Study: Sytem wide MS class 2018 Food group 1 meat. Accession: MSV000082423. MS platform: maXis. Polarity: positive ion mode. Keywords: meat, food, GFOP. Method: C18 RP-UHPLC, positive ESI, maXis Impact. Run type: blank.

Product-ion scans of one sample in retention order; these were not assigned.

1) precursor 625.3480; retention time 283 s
393.9686:4 455.9874:3 475.9943:4 477.9887:5 540.0050:12 558.0189:5 622.0286:100 623.0327:27

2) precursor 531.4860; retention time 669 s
90.9768:11 158.9659:19 226.9509:14 531.4858:100

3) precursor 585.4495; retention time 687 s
158.9657:10 195.9726:6 216.9234:12 226.9475:5 263.9591:7 529.3895:7 585.4500:100

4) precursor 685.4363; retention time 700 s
158.9620:1 685.4359:100

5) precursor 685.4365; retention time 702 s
216.9205:1 685.4365:100

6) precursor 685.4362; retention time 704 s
685.4361:100

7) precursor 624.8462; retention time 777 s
216.9221:4 475.9911:3 477.9830:5 540.0062:11 558.0180:4 622.0283:100 623.0297:18

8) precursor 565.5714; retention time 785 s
90.9762:9 158.9657:17 200.9544:5 226.9513:23 281.2926:11 282.2800:92 283.2872:22 299.3074:13 309.3224:10 310.2577:6 310.3111:100 311.3143:13 327.3432:19 328.3414:8

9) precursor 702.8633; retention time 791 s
90.9772:5 158.9650:22 226.9517:100 227.9556:5 294.9396:4 362.9257:16 430.9128:6
